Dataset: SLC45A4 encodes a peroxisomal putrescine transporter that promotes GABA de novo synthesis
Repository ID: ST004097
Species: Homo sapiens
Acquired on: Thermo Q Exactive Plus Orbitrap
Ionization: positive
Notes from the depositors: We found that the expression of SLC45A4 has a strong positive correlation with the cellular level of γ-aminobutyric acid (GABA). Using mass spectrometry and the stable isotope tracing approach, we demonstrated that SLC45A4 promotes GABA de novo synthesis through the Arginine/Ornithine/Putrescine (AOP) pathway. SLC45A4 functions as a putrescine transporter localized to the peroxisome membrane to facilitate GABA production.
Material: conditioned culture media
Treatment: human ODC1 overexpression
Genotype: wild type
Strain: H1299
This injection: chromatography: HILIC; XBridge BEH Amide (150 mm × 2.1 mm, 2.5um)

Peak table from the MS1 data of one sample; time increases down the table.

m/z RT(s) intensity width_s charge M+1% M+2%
195.114 1152 1.1e5 192 - - -
186.186 1152 6.0e4 152 - - -
84.056 1152 6.1e4 173 - - -
158.056 1152 5.1e4 128 - - -
130.123 1152 4.5e4 139 - - -
115.095 1153 6.4e4 201 - - -
219.175 1154 4.7e4 154 - - -
284.295 1156 7.2e4 118 - - -
381.118 1156 4.5e4 115 - - -
386.095 1159 6.4e4 147 - - -
179.057 1159 4.9e4 155 - - -
240.196 1159 4.7e4 186 - - -
291.253 1161 4.7e4 198 - - -
191.128 1162 5.2e4 213 - - -
226.056 1167 7.9e4 162 - - -
173.079 1173 1.7e5 138 - - -
151.123 1174 5.1e4 215 - - -
551.633 1181 5.4e4 47 - - -
269.090 1181 4.7e4 113 - - -
198.062 1182 5.4e4 111 - - -
113.035 1184 4.9e4 130 - - -
138.030 1192 1.2e5 150 - - -
550.629 1195 1.2e5 54 - - -
232.066 1195 4.7e4 114 - - -
103.132 1196 9.7e4 62 - - -
309.218 1196 4.9e4 115 - - -
178.134 1199 2.3e5 38 - - -
129.077 1200 6.2e4 80 - - -
116.144 1203 1.9e5 64 - - -
250.058 1208 8.5e4 135 - - -
269.979 1214 4.6e4 159 - - -
143.118 1218 9.5e4 94 - - -
183.161 1221 4.8e4 49 - - -
89.116 1225 1.3e5 50 - - -
102.067 1229 2.4e5 54 - - -
180.139 1231 5.3e4 199 - - -
163.983 1242 4.5e4 172 - - -
158.154 1246 2.1e5 130 - - -
368.255 1246 4.6e4 115 - - -
214.984 1264 1.5e5 232 - - -
